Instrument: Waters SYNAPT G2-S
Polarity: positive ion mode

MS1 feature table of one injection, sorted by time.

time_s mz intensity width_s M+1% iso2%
551 381.1106 4.3e2 36 - -
551 351.1424 3.8e2 56 - -
556 357.0656 6.9e2 186 - -
556 279.6838 6.4e2 33 - -
556 457.2692 6.2e2 80 - -
556 103.9560 5.2e2 23 - -
556 188.1275 4.3e2 25 - -
556 209.2007 3.7e2 53 - -
556 242.1585 3.0e2 53 - -
559 178.1075 9.8e2 17 - -
559 458.4683 8.1e2 41 - -
559 252.1678 6.7e2 25 - -
559 192.8874 5.6e2 25 - -
559 381.2519 4.7e2 36 - -
559 164.0921 4.0e2 20 - -
559 308.2311 4.0e2 60 - -
559 139.0508 3.9e2 33 - -
559 111.0918 3.4e2 33 - -
559 280.1737 3.1e2 109 - -
559 445.2883 2.6e2 45 - -
559 431.0843 2.6e2 40 - -
559 731.1271 2.5e2 25 - -
564 189.1602 9.1e2 21 - -
564 280.1881 8.0e2 25 - -
564 297.2161 7.5e2 25 - -
564 138.0915 6.7e2 28 - -
564 283.0494 6.4e2 25 - -
564 664.4574 5.9e2 73 - -
564 294.2047 5.6e2 68 - -
564 168.1029 5.0e2 25 - -
564 722.5037 4.8e2 36 - -
564 163.0739 4.6e2 28 - -
564 152.1072 4.5e2 20 - -
564 324.9856 4.2e2 81 - -
564 371.0969 4.1e2 40 - -
564 160.1329 3.6e2 28 - -
564 116.0711 3.6e2 17 - -
564 801.2350 3.4e2 53 - -
564 489.0547 3.4e2 20 - -
564 174.0889 3.3e2 28 - -
564 110.0719 3.2e2 25 - -
564 253.1912 3.2e2 28 - -
564 328.2097 3.0e2 21 - -
568 343.2948 7.4e2 28 - -
568 296.2932 7.0e2 20 - -
568 279.6887 5.5e2 36 - -
568 251.0460 5.3e2 78 - -
568 165.9670 4.4e2 28 - -
568 227.1815 4.1e2 28 - -
568 368.4235 4.0e2 72 - -
568 266.1594 3.6e2 21 - -
568 227.1993 3.2e2 36 - -
568 384.2220 2.9e2 36 - -
572 334.3365 6.9e2 105 - -
572 556.4409 4.5e2 20 - -
576 162.5029 8.2e2 15 - -
576 162.3240 8.0e2 20 - -
576 282.1372 4.6e2 15 - -
576 477.2977 4.1e2 121 - -
576 507.0500 4.0e2 16 - -
576 152.0706 3.9e2 52 - -
579 327.1966 4.2e2 40 - -
579 369.3817 3.5e2 96 - -
584 348.3248 7.2e2 68 - -
584 614.1745 3.8e2 23 - -
584 103.0758 3.0e2 89 - -
588 429.0867 8.7e2 165 - -
588 206.1185 7.4e2 48 - -
588 751.2357 7.2e2 49 - -
588 242.2825 4.1e2 40 - -
588 120.1021 3.3e2 53 - -
592 486.5006 8.3e2 68 - -
592 318.1906 7.1e2 23 - -
592 763.2257 5.1e2 36 - -
592 248.1484 5.0e2 28 - -
592 351.1009 4.0e2 33 - -
592 223.0251 3.9e2 23 - -
592 125.1081 3.5e2 52 - -
592 112.8962 3.3e2 23 - -
592 564.3602 3.0e2 20 - -
592 195.1243 2.5e2 33 - -
596 297.0213 8.5e2 41 - -
596 116.0712 6.6e2 57 - -
596 214.2527 4.9e2 206 - -
596 343.9924 4.0e2 85 - -
596 400.9820 4.0e2 105 - -
596 151.0967 3.6e2 16 - -
596 342.0120 3.0e2 45 - -
601 537.1624 6.1e2 56 - -
601 109.0768 4.2e2 43 - -
601 223.0640 3.6e2 78 - -
601 407.3340 2.9e2 48 - -
604 503.1046 5.5e2 41 - -
604 538.1604 4.5e2 96 - -
604 182.1900 4.5e2 178 - -
604 430.0879 3.9e2 69 - -
604 252.1958 3.7e2 43 - -
604 166.0869 3.5e2 45 - -
604 184.0897 3.2e2 36 - -
607 222.1336 5.4e2 36 - -
607 301.1547 5.2e2 32 - -
607 178.1075 4.6e2 33 - -
607 279.6870 3.5e2 33 - -
607 399.3586 2.2e2 32 - -
612 274.1872 8.6e2 17 - -
612 422.1039 8.1e2 17 - -
612 417.0415 6.1e2 36 - -
612 227.1850 4.7e2 28 - -
612 268.9772 4.5e2 63 - -
612 371.0643 4.3e2 96 - -
612 111.0682 4.1e2 25 - -
612 212.1642 3.6e2 117 - -
612 427.3879 3.5e2 28 - -
612 168.0476 2.8e2 36 - -
616 309.2164 1.0e3 230 34 -
616 180.9990 5.9e2 48 - -
616 280.1907 5.5e2 45 - -
616 111.0555 5.5e2 28 - -
616 343.0153 5.2e2 53 - -
616 204.1130 5.0e2 173 - -
616 170.1378 4.6e2 45 - -
616 180.1018 4.1e2 77 - -
616 164.0927 3.7e2 36 - -
616 144.0481 3.6e2 25 - -
616 307.0468 3.4e2 17 - -
616 209.0103 3.4e2 53 - -
616 154.0868 3.4e2 52 - -
616 285.3349 3.1e2 28 - -
616 486.4952 3.0e2 25 - -
616 187.1269 2.3e2 36 - -
621 210.1849 6.0e2 17 - -
621 721.4938 5.8e2 28 - -
621 195.1852 5.4e2 166 - -
621 722.5010 5.4e2 33 - -
621 225.1963 4.9e2 40 - -
621 159.1138 4.6e2 45 - -
621 126.0555 4.4e2 33 - -
621 340.1973 4.0e2 37 - -
621 195.1567 3.7e2 78 - -
621 327.0786 3.7e2 33 - -
621 415.2532 3.3e2 25 - -
621 105.0338 3.3e2 53 - -
621 229.1160 3.2e2 36 - -
621 179.1176 2.9e2 32 - -
621 264.1941 2.4e2 33 - -
624 160.9016 1.1e3 28 - -
624 162.9877 8.9e2 35 - -
624 207.0322 7.2e2 96 - -
624 111.0921 5.6e2 48 - -
624 417.0334 5.4e2 41 - -
624 838.2305 5.4e2 101 - -
624 239.1488 5.0e2 150 - -
624 192.1378 4.1e2 45 - -
624 515.5357 4.0e2 105 - -
624 151.8629 3.3e2 33 - -
624 155.9774 2.7e2 20 - -
629 200.0404 8.1e2 37 - -
629 195.1144 5.2e2 37 - -
629 489.0535 4.7e2 23 - -
629 247.1644 4.0e2 17 - -
629 459.4735 3.6e2 28 - -
629 614.1784 3.4e2 65 - -
629 237.1937 3.3e2 70 - -
629 380.2924 3.3e2 37 - -
632 261.1310 9.8e2 50 - -
632 379.1931 5.3e2 44 - -
632 170.1282 3.0e2 52 - -
636 234.9172 1.0e3 17 - -
636 335.1248 7.6e2 48 - -
636 290.8828 7.4e2 20 - -
636 316.9186 6.7e2 15 - -
636 173.0785 6.2e2 37 - -
636 429.3167 5.6e2 45 - -
636 315.1781 5.4e2 24 - -
636 396.8480 5.4e2 15 - -
636 349.1821 5.3e2 24 - -
636 356.8546 5.1e2 32 - -
636 271.1499 4.3e2 40 - -
636 467.2458 3.6e2 15 - -
636 157.0424 3.5e2 40 - -
641 331.2073 9.8e2 60 - -
641 159.0766 9.4e2 12 - -
641 203.1395 9.4e2 17 - -
641 206.1205 6.6e2 44 - -
641 423.2197 5.8e2 52 - -
641 365.2771 5.0e2 37 - -
641 337.1040 4.7e2 52 - -
641 335.1676 4.6e2 45 - -
641 271.2003 3.1e2 28 - -
644 363.0880 9.6e2 17 - -
644 324.1288 9.3e2 17 - -
644 296.2953 5.8e2 28 - -
644 209.2008 4.9e2 118 - -
644 367.1934 4.1e2 24 - -
644 261.1115 3.7e2 20 - -
644 493.3838 3.6e2 48 - -
644 473.3433 3.6e2 40 - -
644 261.1938 3.6e2 41 - -
644 275.1058 3.5e2 25 - -
649 178.0587 9.0e2 70 - -
